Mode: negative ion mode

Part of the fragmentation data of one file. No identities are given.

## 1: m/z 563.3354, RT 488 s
563.3354 <100>

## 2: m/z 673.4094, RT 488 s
96.9698 <5>
152.9960 <55>
255.2332 <100>
256.2364 <24>
257.2394 <12>
279.2327 <8>
280.2368 <10>
281.2481 <29>
391.2257 <44>
392.2289 <12>
393.2313 <9>
409.2364 <14>
417.2395 <11>
627.4037 <44>

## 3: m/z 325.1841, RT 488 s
325.1844 <100>
325.2744 <12>

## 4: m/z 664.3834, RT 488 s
125.0972 <14>
152.9959 <3>
178.8844 <9>
179.8836 <3>
180.9005 <2>
182.0224 <2>
187.0977 <21>
196.8950 <36>
197.8951 <14>
255.2334 <6>
269.2487 <2>
408.1428 <1>
577.3502 <2>
664.3783 <100>

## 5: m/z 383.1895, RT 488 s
99.9259 <15>
115.9209 <9>
116.9287 <23>
337.3490 <3>
355.3231 <2>
383.1903 <100>

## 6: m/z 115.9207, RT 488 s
99.9259 <19>
115.9208 <100>

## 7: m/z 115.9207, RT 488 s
99.9258 <18>
115.9208 <100>

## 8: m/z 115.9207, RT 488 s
99.9259 <19>
115.9208 <100>

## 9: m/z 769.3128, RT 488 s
194.9006 <22>
196.8949 <11>
279.2332 <21>
280.2366 <9>
281.2485 <12>
282.2522 <7>
623.4095 <17>
659.3855 <37>
661.3840 <28>
695.3619 <24>
697.3599 <37>
731.3388 <21>
733.3366 <91>
769.3206 <100>

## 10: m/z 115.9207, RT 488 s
99.9258 <19>
115.9207 <100>

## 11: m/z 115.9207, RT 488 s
99.9258 <17>
115.9209 <100>

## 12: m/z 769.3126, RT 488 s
116.9287 <53>
194.9005 <25>
279.2329 <44>
280.2366 <24>
281.2481 <21>
659.3853 <30>
661.3829 <23>
695.3616 <25>
697.3591 <35>
731.3372 <27>
733.3364 <100>

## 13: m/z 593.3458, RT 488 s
593.3458 <100>

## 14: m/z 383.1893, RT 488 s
99.9258 <63>
115.9208 <36>
116.9286 <100>
337.3478 <18>
355.3214 <5>
365.3420 <5>
381.3395 <3>
383.1902 <100>

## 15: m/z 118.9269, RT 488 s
101.9241 <16>
118.9261 <100>

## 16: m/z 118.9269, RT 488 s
101.9241 <15>
118.9260 <100>

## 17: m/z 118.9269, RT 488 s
101.9241 <14>
118.9261 <100>

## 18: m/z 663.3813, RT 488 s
381.1953 <5>
383.1899 <100>
384.1924 <24>
385.1952 <3>
440.3023 <4>
441.3017 <15>
442.3051 <5>
663.3814 <68>

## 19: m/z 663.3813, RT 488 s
78.9589 <2>
196.8951 <2>
591.4653 <2>
627.4400 <5>
663.3810 <100>

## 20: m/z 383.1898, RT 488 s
100.9337 <18>
101.9338 <2>
113.9263 <5>
114.9342 <4>
115.9208 <100>
116.9211 <12>
116.9285 <83>
117.9191 <3>
117.9286 <10>
118.9269 <2>
144.9235 <21>
145.9237 <2>
383.1899 <12>

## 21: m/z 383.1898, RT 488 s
99.9259 <13>
115.9208 <8>
116.9287 <21>
337.3482 <3>
355.3218 <4>
371.1914 <1>
383.1907 <100>

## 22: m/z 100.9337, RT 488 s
98.9392 <4>
100.9337 <100>

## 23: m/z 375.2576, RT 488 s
79.9573 <8>
94.9809 <6>
375.2580 <100>

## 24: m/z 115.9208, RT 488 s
99.9259 <19>
115.9209 <100>

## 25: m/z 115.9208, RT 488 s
99.9259 <18>
115.9209 <100>

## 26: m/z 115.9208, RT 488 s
99.9259 <18>
115.9209 <100>

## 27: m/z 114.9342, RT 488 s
114.9342 <100>

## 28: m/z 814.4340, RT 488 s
812.4393 <5>
814.4338 <100>

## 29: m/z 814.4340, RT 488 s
78.9589 <100>
99.9259 <31>
114.9494 <9>
115.9209 <18>
141.9603 <9>
152.9961 <16>
179.8924 <21>
180.9005 <7>
196.8952 <38>
255.2333 <28>
279.2332 <17>
754.3898 <21>
796.4222 <8>
814.4312 <64>

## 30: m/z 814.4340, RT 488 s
78.9589 <100>
99.9258 <31>
114.9492 <11>
115.9207 <18>
141.9601 <9>
152.9958 <16>
179.8922 <23>
180.9002 <7>
196.8949 <40>
255.2331 <24>
279.2329 <17>
754.3889 <21>
796.4231 <7>
814.4309 <51>

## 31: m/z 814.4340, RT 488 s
78.9589 <100>
99.9258 <27>
114.9492 <9>
115.9206 <17>
152.9959 <16>
179.8921 <21>
196.8949 <36>
255.2331 <23>
279.2331 <18>
754.3867 <14>
814.4266 <45>

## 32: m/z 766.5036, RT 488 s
59.0135 <5>
71.0137 <5>
78.9589 <6>
89.0243 <8>
101.0244 <5>
119.0350 <4>
152.9959 <4>
279.2332 <98>
586.4844 <3>
766.5114 <100>

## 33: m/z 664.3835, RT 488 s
125.0972 <51>
152.9958 <7>
178.8843 <8>
187.0975 <24>
196.8948 <100>
197.8949 <36>
255.2328 <10>
664.3853 <74>

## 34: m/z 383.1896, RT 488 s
99.9258 <58>
115.9208 <36>
116.9286 <100>
337.3481 <8>
383.1903 <94>

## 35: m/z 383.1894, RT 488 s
99.9259 <12>
115.9207 <9>
116.9286 <23>
337.3470 <3>
355.3227 <4>
383.1900 <100>

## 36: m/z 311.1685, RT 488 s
183.0122 <74>
311.1688 <100>

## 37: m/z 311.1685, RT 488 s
183.0121 <77>
311.1686 <100>

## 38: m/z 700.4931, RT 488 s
699.4944 <22>
700.4932 <100>

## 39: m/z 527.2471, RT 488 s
100.9336 <14>
113.9262 <5>
115.9207 <100>
116.9210 <11>
132.9234 <4>
383.1897 <8>
384.1919 <2>
527.2471 <7>

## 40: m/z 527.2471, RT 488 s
99.9260 <56>
115.9209 <100>
116.9287 <70>
527.2473 <47>

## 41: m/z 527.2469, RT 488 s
99.9258 <22>
115.9207 <64>
116.9285 <41>
125.0971 <8>
168.9597 <4>
187.0978 <3>
283.2642 <7>
527.2473 <100>

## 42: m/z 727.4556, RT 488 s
78.9590 <59>
152.9959 <69>
279.2330 <88>
293.2125 <56>
415.2259 <19>
429.2053 <20>
709.4465 <24>
727.4606 <100>

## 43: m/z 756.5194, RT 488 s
100.9336 <14>
113.9262 <5>
115.9207 <100>
116.9210 <11>
132.9234 <4>
383.1897 <8>
527.2471 <7>
671.4665 <40>
672.4699 <15>
673.4105 <6>
673.4756 <5>
742.5036 <10>
743.5071 <4>
756.5194 <4>

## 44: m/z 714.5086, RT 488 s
78.9589 <4>
255.2329 <36>
256.2360 <4>
279.2328 <100>
280.2361 <12>
452.2799 <4>
714.5024 <82>

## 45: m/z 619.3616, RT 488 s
619.3616 <100>

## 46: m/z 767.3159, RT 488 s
152.9958 <5>
168.0062 <3>
255.2321 <2>
279.2329 <100>
280.2363 <64>
311.2224 <2>
322.2754 <2>
505.2797 <2>
587.4888 <2>
623.4092 <15>
659.3852 <46>
695.3613 <41>
731.3384 <77>
767.3174 <82>

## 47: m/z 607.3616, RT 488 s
607.3616 <100>

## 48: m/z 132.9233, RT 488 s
115.9207 <100>
132.9234 <5>

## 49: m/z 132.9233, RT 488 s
115.9208 <100>
132.9233 <4>

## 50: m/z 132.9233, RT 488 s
115.9208 <100>
132.9235 <5>

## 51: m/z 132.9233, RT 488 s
115.9207 <100>
132.9234 <5>

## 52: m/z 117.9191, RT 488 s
113.9264 <5>
115.9208 <100>
117.9192 <3>

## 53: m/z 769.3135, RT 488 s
100.9337 <19>
115.9208 <100>
116.9211 <12>
116.9285 <85>
117.9287 <10>
132.9236 <6>
383.1899 <12>
579.3311 <12>
663.3814 <8>
669.4592 <13>
670.4628 <6>
671.4667 <9>
673.4098 <11>
769.3135 <7>

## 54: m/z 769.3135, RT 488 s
99.9259 <12>
116.9287 <34>
196.8951 <18>
279.2334 <29>
623.4090 <17>
659.3868 <27>
661.3841 <19>
695.3631 <22>
697.3608 <34>
731.3391 <25>
733.3372 <100>

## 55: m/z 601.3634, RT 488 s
601.3636 <100>

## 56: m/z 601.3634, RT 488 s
79.9574 <1>
96.9603 <19>
122.9761 <2>
565.4116 <1>
601.3638 <100>

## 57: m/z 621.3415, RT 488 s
617.3473 <11>
621.3414 <100>

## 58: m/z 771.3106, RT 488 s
100.9337 <100>
132.9236 <30>
383.1899 <65>
579.3311 <64>
580.3346 <20>
669.4592 <70>
670.4628 <30>
671.4667 <47>
673.4098 <61>
674.4133 <22>
766.5044 <28>
767.3169 <20>
769.3135 <40>
771.3106 <26>

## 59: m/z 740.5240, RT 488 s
740.5240 <100>

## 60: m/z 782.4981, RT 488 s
782.4981 <100>

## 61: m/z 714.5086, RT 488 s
255.2332 <19>
256.2367 <3>
279.2331 <53>
280.2365 <8>
714.5018 <100>

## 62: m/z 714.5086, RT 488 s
255.2331 <36>
279.2331 <99>
280.2366 <12>
714.5022 <100>

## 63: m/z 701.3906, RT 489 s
78.9590 <14>
152.9958 <14>
255.2331 <16>
283.2636 <8>
591.4632 <22>
627.4391 <33>
629.4396 <22>
663.4164 <27>
665.4152 <61>
701.3849 <100>

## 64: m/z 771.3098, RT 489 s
152.9958 <3>
178.8843 <10>
179.8921 <5>
180.8999 <7>
196.8949 <100>
255.2329 <2>
279.2329 <10>
280.2363 <7>
281.2437 <3>
457.1093 <2>
623.4075 <2>
659.3848 <3>
661.3832 <6>
697.3604 <3>

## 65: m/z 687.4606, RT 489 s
687.4608 <100>

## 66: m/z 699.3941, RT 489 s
99.9258 <17>
100.9336 <18>
115.9208 <100>
116.9210 <12>
116.9285 <83>
144.9235 <21>
383.1898 <12>
383.3533 <15>
539.3959 <11>
557.3369 <11>
579.3313 <10>
601.3635 <10>
669.4594 <14>
695.4671 <15>

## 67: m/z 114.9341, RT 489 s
97.9314 <17>
99.9259 <8>
114.9342 <100>

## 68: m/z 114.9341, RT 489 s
97.9314 <17>
99.9258 <7>
114.9341 <100>

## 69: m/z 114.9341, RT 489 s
97.9314 <17>
99.9259 <6>
114.9341 <100>

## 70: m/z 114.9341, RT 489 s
97.9314 <16>
99.9259 <5>
114.9342 <100>

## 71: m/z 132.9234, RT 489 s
115.9209 <100>
132.9235 <9>

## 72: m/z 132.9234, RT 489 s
115.9208 <100>
132.9233 <9>

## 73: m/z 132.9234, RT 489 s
115.9207 <100>
132.9233 <9>

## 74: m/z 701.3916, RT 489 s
699.3945 <100>
701.3914 <90>

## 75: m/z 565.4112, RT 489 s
565.4113 <100>

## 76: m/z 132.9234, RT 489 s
115.9208 <100>
132.9235 <9>

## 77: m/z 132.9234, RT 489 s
115.9207 <100>
132.9234 <10>

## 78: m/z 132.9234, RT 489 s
115.9207 <100>
132.9234 <9>

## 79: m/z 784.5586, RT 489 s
784.5587 <100>

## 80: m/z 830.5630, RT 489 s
830.5634 <100>

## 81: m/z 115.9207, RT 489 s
99.9259 <19>
115.9208 <100>

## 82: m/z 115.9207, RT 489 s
99.9258 <17>
115.9208 <100>

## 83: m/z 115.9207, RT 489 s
99.9259 <19>
115.9208 <100>

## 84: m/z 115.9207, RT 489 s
99.9258 <19>
115.9207 <100>

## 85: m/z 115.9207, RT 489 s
99.9259 <18>
115.9209 <100>

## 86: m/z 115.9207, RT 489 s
99.9258 <19>
115.9208 <100>

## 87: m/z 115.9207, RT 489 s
99.9259 <18>
115.9209 <100>

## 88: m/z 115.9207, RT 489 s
99.9260 <19>
115.9209 <100>

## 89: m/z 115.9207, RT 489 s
99.9258 <19>
115.9207 <100>

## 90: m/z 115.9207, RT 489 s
99.9258 <20>
115.9208 <100>

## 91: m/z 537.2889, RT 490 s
96.9602 <12>
507.2784 <12>
537.2889 <100>
